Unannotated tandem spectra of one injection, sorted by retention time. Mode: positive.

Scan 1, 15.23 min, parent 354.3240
75.0267 (10), 77.0069 (13), 99.0629 (28), 101.0406 (9), 113.0785 (22), 117.0729 (21), 129.0731 (8), 131.0889 (26), 147.0853 (8), 295.2830 (28), 313.2932 (69), 314.2946 (10), 331.3036 (100), 332.3046 (16)

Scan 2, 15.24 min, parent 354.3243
77.0052 (12), 97.1019 (8), 99.0629 (17), 113.0782 (24), 117.0732 (19), 131.0881 (29), 145.1054 (9), 147.0838 (9), 295.2815 (22), 313.2922 (65), 314.2953 (12), 331.3017 (100), 332.3036 (14), 354.3193 (25)

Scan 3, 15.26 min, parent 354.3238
77.0056 (11), 95.0163 (8), 99.0626 (26), 101.0418 (11), 113.0788 (21), 117.0737 (20), 129.0735 (7), 131.0885 (23), 147.0820 (10), 295.2823 (23), 313.2928 (65), 314.2963 (11), 331.3020 (100), 332.3066 (17)

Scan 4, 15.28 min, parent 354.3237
75.0255 (14), 77.0051 (15), 93.0363 (9), 99.0627 (34), 101.0424 (12), 113.0783 (35), 117.0725 (28), 129.0735 (9), 131.0881 (30), 295.2821 (37), 313.2912 (69), 314.2918 (10), 331.3024 (100), 332.3055 (19)

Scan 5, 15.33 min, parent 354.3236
75.0260 (14), 77.0058 (17), 95.0172 (11), 99.0620 (30), 113.0778 (31), 117.0730 (29), 127.0946 (11), 131.0889 (31), 147.0853 (11), 295.2831 (24), 313.2916 (62), 314.2934 (17), 331.3019 (100), 332.3080 (16)

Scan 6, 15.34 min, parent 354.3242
61.0116 (10), 77.0056 (18), 99.0624 (23), 101.0427 (11), 113.0782 (25), 117.0729 (21), 127.0932 (12), 131.0885 (25), 147.0829 (11), 295.2804 (26), 313.2916 (53), 314.2951 (10), 331.3031 (100), 332.3033 (16)

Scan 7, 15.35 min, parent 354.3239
75.0261 (17), 77.0055 (21), 99.0623 (32), 101.0415 (14), 113.0781 (24), 117.0732 (33), 127.0933 (12), 131.0891 (26), 295.2811 (26), 313.2929 (73), 314.2961 (10), 331.3021 (100), 332.3042 (21), 354.3192 (26)

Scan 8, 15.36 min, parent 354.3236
61.0109 (12), 75.0270 (14), 77.0057 (21), 89.0413 (9), 99.0616 (21), 113.0788 (27), 117.0717 (22), 129.0733 (10), 131.0891 (28), 295.2788 (23), 313.2929 (59), 314.2938 (13), 331.3029 (100), 332.3017 (16)

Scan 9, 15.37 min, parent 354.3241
75.0267 (12), 77.0052 (15), 99.0622 (27), 101.0412 (12), 113.0787 (30), 117.0735 (27), 129.0725 (12), 131.0892 (27), 295.2827 (31), 313.2924 (73), 314.2924 (11), 331.3023 (100), 332.3058 (18), 354.3191 (31)

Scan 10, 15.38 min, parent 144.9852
103.9559 (13), 121.9662 (100), 122.9690 (5), 123.9707 (2), 126.9596 (2), 131.9613 (37), 132.9687 (3), 144.9816 (20)

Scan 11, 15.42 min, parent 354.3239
75.0271 (10), 77.0074 (16), 99.0628 (24), 101.0429 (12), 111.0630 (8), 113.0779 (29), 117.0737 (28), 131.0889 (26), 147.0826 (11), 295.2811 (24), 313.2921 (63), 314.2919 (12), 331.3028 (100), 332.3042 (17)

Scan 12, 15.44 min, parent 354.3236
75.0258 (9), 77.0056 (20), 99.0626 (24), 101.0413 (11), 113.0788 (30), 117.0736 (31), 127.0935 (10), 131.0886 (30), 147.0843 (10), 295.2827 (26), 313.2917 (59), 314.2988 (10), 331.3033 (100), 332.3047 (17)

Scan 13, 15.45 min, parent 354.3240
75.0261 (9), 99.0627 (17), 101.0422 (10), 113.0780 (17), 117.0728 (20), 127.0941 (10), 129.0754 (9), 131.0886 (25), 147.0838 (8), 295.2814 (27), 313.2914 (67), 314.2958 (11), 331.3033 (100), 332.3046 (19)

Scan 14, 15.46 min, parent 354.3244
77.0054 (14), 95.0161 (7), 99.0616 (22), 101.0418 (7), 113.0784 (24), 117.0736 (24), 127.0938 (9), 131.0893 (20), 147.0837 (8), 295.2809 (28), 313.2922 (67), 314.2941 (13), 331.3023 (100), 332.3063 (16)

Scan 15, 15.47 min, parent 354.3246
61.0098 (12), 75.0272 (17), 77.0064 (15), 99.0625 (32), 101.0412 (9), 113.0783 (26), 117.0722 (23), 131.0885 (28), 145.1054 (10), 295.2821 (31), 313.2922 (83), 331.3023 (100), 332.3040 (17), 354.3201 (34)

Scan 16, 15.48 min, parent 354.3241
75.0267 (13), 77.0064 (14), 99.0627 (22), 101.0415 (12), 113.0782 (21), 117.0725 (22), 131.0890 (26), 145.1047 (8), 147.0835 (9), 295.2831 (29), 313.2917 (80), 314.2916 (12), 331.3019 (100), 332.3069 (18)

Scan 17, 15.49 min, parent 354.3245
75.0253 (11), 77.0053 (22), 97.1023 (11), 99.0628 (27), 101.0421 (14), 113.0774 (25), 117.0725 (30), 129.0731 (11), 131.0886 (31), 147.0836 (12), 295.2813 (26), 313.2910 (74), 331.3022 (100), 332.3055 (14)

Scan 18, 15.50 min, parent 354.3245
61.0113 (12), 75.0269 (15), 77.0053 (14), 99.0628 (32), 101.0417 (12), 113.0778 (21), 117.0728 (22), 127.0941 (10), 131.0888 (22), 147.0834 (10), 295.2803 (30), 313.2912 (62), 331.3018 (100), 332.3057 (17)

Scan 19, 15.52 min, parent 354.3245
75.0286 (13), 77.0048 (19), 95.0163 (11), 99.0630 (25), 101.0408 (15), 113.0787 (28), 117.0728 (31), 127.0925 (10), 131.0885 (30), 295.2799 (30), 313.2923 (80), 314.2947 (13), 331.3028 (100), 332.3083 (19)

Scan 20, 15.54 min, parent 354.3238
75.0261 (10), 77.0058 (17), 99.0621 (24), 101.0413 (13), 111.0627 (10), 113.0784 (31), 117.0727 (32), 131.0895 (38), 147.0830 (19), 295.2831 (33), 313.2925 (68), 331.3026 (100), 332.3033 (15), 354.3188 (30)

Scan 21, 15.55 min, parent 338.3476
88.0748 (3), 256.2633 (100), 257.2665 (12), 298.3114 (15)

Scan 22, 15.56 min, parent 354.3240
75.0271 (11), 77.0057 (15), 99.0617 (31), 101.0440 (10), 113.0784 (29), 117.0723 (25), 129.0724 (10), 131.0888 (37), 145.1055 (11), 147.0836 (11), 295.2799 (28), 313.2919 (65), 331.3022 (100), 332.3050 (21)

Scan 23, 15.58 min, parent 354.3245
75.0258 (12), 77.0045 (21), 85.0469 (13), 99.0626 (36), 101.0421 (17), 103.0584 (11), 113.0777 (35), 117.0730 (33), 131.0878 (17), 145.1064 (14), 295.2807 (19), 313.2919 (76), 314.2948 (14), 331.2998 (100)

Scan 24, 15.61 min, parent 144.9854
103.9557 (13), 104.0456 (2), 117.9568 (4), 121.9657 (100), 122.9691 (4), 131.9621 (41), 144.9830 (25)

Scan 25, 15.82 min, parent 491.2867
91.0990 (4), 101.1064 (4), 111.9757 (3), 117.0725 (4), 129.9954 (2), 301.1420 (11), 351.1365 (3), 392.2585 (2), 405.3383 (3), 413.2666 (100), 414.2645 (16), 415.3527 (2), 417.2630 (3), 474.3316 (5)

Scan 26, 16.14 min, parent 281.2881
81.0720 (4), 83.0857 (2), 85.0626 (5), 95.0858 (23), 97.0998 (4), 109.0992 (5), 113.0967 (100), 114.1000 (6), 123.1170 (3), 239.2375 (7), 240.8877 (2)

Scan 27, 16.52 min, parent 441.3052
131.0858 (20), 167.0880 (21), 184.8895 (41), 201.1654 (21), 204.1821 (20), 243.2150 (18), 290.1017 (21), 301.0719 (14), 315.1541 (100), 340.3919 (15), 341.2102 (19), 343.2843 (18), 386.6882 (20), 386.8172 (14)

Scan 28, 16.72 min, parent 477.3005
147.1154 (3), 253.0442 (48), 254.0406 (3), 271.0548 (4), 309.1051 (67), 310.1095 (7), 327.1168 (5), 365.1666 (100), 366.1767 (11), 383.1733 (4), 421.2271 (19), 422.2343 (5), 477.2967 (4)

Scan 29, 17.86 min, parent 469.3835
66.9872 (2), 77.0054 (2), 104.9726 (3), 133.0802 (2), 135.0481 (2), 139.9900 (2), 189.0850 (2), 190.9071 (2), 215.0457 (2), 287.1723 (17), 288.1986 (1), 387.0284 (2), 405.3347 (2), 469.3787 (100)

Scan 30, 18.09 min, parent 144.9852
62.9306 (3), 103.9560 (17), 121.9667 (100), 122.9703 (3), 131.9615 (41), 144.9821 (24)

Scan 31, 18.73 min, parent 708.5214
495.2622 (8), 551.3217 (16), 552.3322 (4), 607.3909 (39), 607.4763 (2), 608.4151 (2), 663.4522 (100), 664.4495 (19), 708.5150 (10)

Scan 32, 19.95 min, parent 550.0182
95.0097 (3), 113.9639 (8), 115.9593 (100), 116.9576 (3), 131.9752 (4), 133.9705 (43), 470.9839 (3), 508.9815 (21), 517.9888 (5), 526.4937 (3), 526.9923 (93), 527.4939 (19), 527.9977 (5), 538.5001 (14)

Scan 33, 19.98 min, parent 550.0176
74.9338 (3), 113.9632 (8), 115.9594 (67), 116.9608 (5), 133.9705 (34), 470.9819 (4), 508.9829 (13), 517.9969 (5), 526.9919 (100), 527.4941 (17), 527.9891 (5), 536.9872 (3), 538.5015 (20), 539.0083 (5)

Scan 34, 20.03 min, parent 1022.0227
90.9476 (2), 101.0029 (12), 911.8669 (2), 943.9916 (100), 945.0048 (12), 945.0756 (3)

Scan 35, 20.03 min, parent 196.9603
113.9626 (12), 118.9417 (15), 125.9616 (25), 131.9504 (15), 134.9569 (45), 140.9534 (13), 150.9515 (14), 154.9672 (46), 155.9737 (26), 156.9673 (11), 172.9779 (25), 173.9812 (12), 178.9471 (100), 196.9574 (57)

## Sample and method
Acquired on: Maxis II HD Bruker q-TOF
Preparation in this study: Natural product library plate 15 injected at 5 or 10 uL; Bruker Maxis II HD q-TOF, data-dependent MS/MS with varied filtering windows.
Method: filtering window 2 Da
Material: NIH natural products library plate 15
Dataset: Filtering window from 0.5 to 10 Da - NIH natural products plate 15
